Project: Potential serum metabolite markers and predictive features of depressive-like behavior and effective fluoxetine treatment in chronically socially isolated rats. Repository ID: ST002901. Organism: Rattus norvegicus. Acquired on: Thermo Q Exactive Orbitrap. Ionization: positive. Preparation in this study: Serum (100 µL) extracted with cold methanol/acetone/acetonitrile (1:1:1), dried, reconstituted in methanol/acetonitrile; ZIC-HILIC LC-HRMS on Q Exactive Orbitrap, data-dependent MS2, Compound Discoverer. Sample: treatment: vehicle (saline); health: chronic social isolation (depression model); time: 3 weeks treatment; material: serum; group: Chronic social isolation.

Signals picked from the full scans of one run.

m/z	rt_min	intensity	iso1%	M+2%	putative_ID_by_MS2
417.968	11.74	3.0e6	-	-
485.955	11.74	2.5e6	-	-
132.102	11.90	1.9e6	-	-
83.060	11.95	7.0e7	-	-
327.014	11.95	1.2e7	-	-
259.027	11.95	8.7e6	-	-
395.002	11.95	4.7e6	-	-
427.078	11.95	3.5e6	-	-
252.077	11.95	2.9e6	8	-
230.095	11.95	2.9e6	8	-	Ergothioneine, C9H16N3O2S [M]+
462.989	11.95	2.8e6	-	-
147.076	12.01	1.0e8	4	-	Glutamine, C5H10N2O3 [M+H]+
191.040	12.01	7.0e7	5	-
130.050	12.01	6.7e7	-	-
76.039	12.01	9.8e6	-	-
359.090	12.01	7.9e6	-	-
84.044	12.01	5.8e6	-	-	C4H6NO+
171.076	12.01	4.8e6	-	-
120.003	12.06	4.0e6	-	-
188.035	12.06	2.4e6	-	-
132.102	12.06	2.0e6	-	-
83.060	12.12	5.3e7	-	-
106.049	12.12	3.9e6	-	-
177.024	12.17	2.8e6	-	-
106.050	12.22	6.8e7	3	1
133.061	12.22	1.8e7	4	-
212.100	12.22	4.8e6	-	-
118.086	12.22	4.2e6	-	-
150.014	12.22	4.1e6	3	-
88.039	12.22	3.3e6	3	-
190.118	12.22	2.8e6	-	-
110.057	12.22	2.4e6	-	-
60.045	12.22	2.1e6	-	-
155.042	12.22	1.9e6	-	-
83.060	12.28	6.8e7	-	-
81.045	12.28	6.4e6	-	-
100.076	12.28	3.0e6	-	-
132.102	12.28	1.9e6	-	-
134.045	12.33	3.2e6	4	-	C4H7NO4 [M+H]+
104.107	12.45	1.8e6	-	-	C5H14NO [M]+
205.082	12.67	1.9e6	7	-	Glutamylglycine, C7H12N2O5 [M+H]+
83.060	12.73	6.4e7	-	-
176.103	12.73	3.6e7	7	-	Citrulline, C6H13N3O3 [M+H]+
159.076	12.73	2.6e7	7	-
198.085	12.73	1.2e7	6	-
113.071	12.73	2.0e6	-	-
122.081	12.78	3.2e6	-	-
118.086	12.84	3.5e6	-	-	C5H12NO2+
144.982	12.89	1.9e6	-	-
216.063	13.00	3.5e6	5	-
90.055	13.00	2.3e6	-	-
132.102	13.06	2.9e6	-	-
81.045	13.17	6.5e6	5	-	C4H5N2+
95.060	13.17	2.6e6	-	-	C5H7N2+
104.107	13.22	1.8e6	-	-	C5H14NO [M]+
182.985	13.66	3.2e6	5	7
132.102	13.72	2.1e6	-	-
90.055	13.77	1.7e6	-	-
258.110	13.94	3.3e8	9	1	C8H21NO6P+
280.091	13.94	2.4e7	9	1
537.194	13.94	1.5e7	17	4	C16H40N2NaO12P2+
515.212	13.94	1.5e7	18	4	C16H41N2O12P2+
184.073	13.94	3.8e6	4	-	C5H15NO4P+
794.295	13.94	2.3e6	24	-
83.060	13.99	9.5e7	5	-
104.107	13.99	3.7e6	6	-
95.060	14.05	3.4e6	-	-	C5H7N2+
100.075	14.10	3.4e6	-	-
84.064	14.16	3.6e6	-	-
83.060	14.43	7.6e7	-	-
81.045	14.43	5.8e6	-	-
104.107	14.54	1.7e6	-	-	C5H14NO [M]+
100.076	14.60	3.2e6	-	-
83.060	14.88	5.2e7	-	-
203.150	14.93	1.2e7	9	-	C8H18N4O2 [M+H]+
118.086	14.93	2.4e6	-	-
132.102	14.93	2.0e6	-	-	C6H14NO2+
100.076	14.98	5.0e6	-	-	C5H10NO+
151.035	14.98	2.2e6	-	-
74.096	15.04	1.8e6	-	-
83.060	15.09	5.6e7	-	-
151.035	15.15	3.1e6	4	14
123.085	15.15	1.8e6	-	-
83.060	15.31	5.9e7	-	-
188.139	15.37	1.4e7	9	-	C8H18N3O2+
81.045	15.37	4.7e6	-	-
74.096	15.59	1.7e6	-	-
174.123	15.75	3.6e6	8	-	NIO, C7H15N3O2 [M+H]+
189.134	15.75	2.3e6	7	-	C7H17N4O2+
83.060	15.86	4.5e7	-	-
170.092	15.92	9.8e6	8	-
124.087	15.92	2.2e6	7	-	C6H10N3+
118.086	16.08	2.2e6	-	-
156.076	16.14	1.3e8	7	-	histidine, C6H9N3O2 [M+H]+
110.071	16.14	3.1e7	6	-	C5H8N3+
83.060	16.19	7.4e7	5	-
165.088	16.19	2.2e7	-	-
118.079	16.19	7.1e6	-	-
178.058	16.19	3.3e6	12	-
132.102	16.19	1.9e6	-	-	C6H14NO2+
161.128	16.41	5.6e6	8	-	N-Methyllysine, C7H16N2O2 [M+H]+
74.096	16.41	1.9e6	-	-
175.143	16.46	6.3e6	8	-	C8H19N2O2+
175.119	16.52	1.5e8	7	-	C6H15N4O2+
185.127	16.52	9.5e6	-	-
130.097	16.52	2.3e6	5	-
349.230	16.52	2.2e6	14	5	C12H29N8O4+
176.116	16.52	2.1e6	6	-
158.092	16.52	2.0e6	6	5
83.060	16.63	6.6e7	-	-	C4H7N2+
170.092	16.63	2.7e7	8	-	C7H12N3O2+
191.139	16.63	2.2e6	7	-	C8H19N2O3+
104.107	16.63	1.8e6	-	-	C5H14NO [M]+
74.096	16.68	1.8e6	-	-
130.086	16.90	5.9e7	0	-	C6H12NO2+
147.113	16.96	1.2e8	7	-
84.081	16.96	7.7e6	5	-
155.127	16.96	5.1e6	-	-
131.089	16.96	4.0e6	5	-
129.102	16.96	2.2e6	7	-
137.103	16.96	2.2e6	-	-
246.181	17.12	3.7e6	11	-
189.159	17.29	6.0e7	10	-	Nepsilon,nepsilon,nepsilon-trimethyllysine, C9H20N2O2 [M+H]+
133.097	17.29	3.3e7	6	-
116.070	17.29	1.7e7	5	-	C5H10NO2+
81.045	17.29	4.8e6	-	-	C4H5N2+
100.075	17.29	3.6e6	-	-
83.060	17.34	6.3e7	5	-	C4H7N2+
81.045	17.34	4.8e6	-	-	C4H5N2+
83.060	17.56	3.8e7	-	-
83.060	17.95	5.2e7	-	-
81.045	17.95	4.6e6	-	-	C4H5N2+
100.076	18.00	3.6e6	-	-	C5H10NO+
74.096	18.11	2.3e6	-	-
309.165	18.11	1.9e6	12	-
146.165	18.11	1.7e6	-	-	spermidine, C7H19N3 [M+H]+
83.060	18.33	3.8e7	-	-
83.060	18.61	5.4e7	-	-
123.085	18.61	2.4e6	-	-
238.099	18.66	1.0e7	14	31	Ketamine, C13H16ClNO [M+H]+
100.076	18.66	4.0e6	-	-	C5H10NO+
74.096	18.72	2.4e6	5	-
224.083	18.72	1.9e6	12	31	C12H15ClNO+
83.060	18.77	4.9e7	-	-
81.045	18.77	4.2e6	-	-	C4H5N2+
146.165	18.77	2.1e6	-	-	spermidine, C7H19N3 [M+H]+
74.096	18.93	2.1e6	-	-
83.060	19.15	3.5e7	-	-
83.060	19.43	4.0e7	-	-
83.060	19.65	5.1e7	5	-
112.087	19.76	4.3e7	0	-	Histamine, C5H9N3 [M+H]+
113.090	19.76	2.4e6	2	-
167.012	20.08	9.7e6	5	1
81.045	20.08	4.1e6	-	-
181.028	20.08	2.6e6	6	1
208.039	20.08	2.0e6	-	-
81.045	20.25	4.1e6	-	-
81.045	20.41	4.4e6	-	-	C4H5N2+
74.096	20.41	2.2e6	-	-
83.060	20.47	5.2e7	-	-
100.075	20.47	3.9e6	-	-	C5H10NO+
104.107	20.47	1.9e6	-	-	C5H14NO [M]+
100.076	20.80	3.8e6	-	-	C5H10NO+
123.085	20.80	2.1e6	-	-
74.096	20.80	2.0e6	-	-
83.060	20.91	3.7e7	-	-
83.060	21.08	4.9e7	-	-
81.045	21.08	3.8e6	-	-
83.060	21.41	4.5e7	-	-
123.085	21.57	2.2e6	-	-
72.081	21.57	1.9e6	4	-
74.096	21.74	1.9e6	-	-
83.060	22.07	4.7e7	-	-
100.075	22.07	4.0e6	6	-	C5H10NO+
74.096	22.07	2.0e6	-	-
123.085	22.13	2.2e6	-	-
84.064	22.24	2.1e6	-	-
74.096	22.35	1.9e6	-	-
83.060	22.40	3.1e7	-	-
100.075	22.51	3.9e6	-	-	C5H10NO+
81.045	22.73	3.8e6	-	-
74.096	22.79	1.7e6	-	-
104.107	22.90	1.9e6	-	-	C5H14NO [M]+
83.060	23.01	5.0e7	5	-
182.985	23.06	5.7e6	5	-
100.076	23.06	4.0e6	-	-	C5H10NO+
197.000	23.06	3.3e6	6	-
154.990	23.06	2.3e6	4	-
74.096	23.06	1.9e6	-	-
83.060	23.22	4.8e7	-	-
74.096	23.22	2.0e6	-	-
83.060	23.33	3.7e7	-	-
81.045	23.39	3.7e6	-	-	C4H5N2+
74.096	23.61	2.0e6	-	-
100.075	23.66	4.0e6	-	-	C5H10NO+
123.085	23.77	2.3e6	-	-
104.107	23.77	2.0e6	-	-
74.096	23.83	2.1e6	-	-
83.060	24.05	4.9e7	-	-
83.060	24.71	5.1e7	5	-
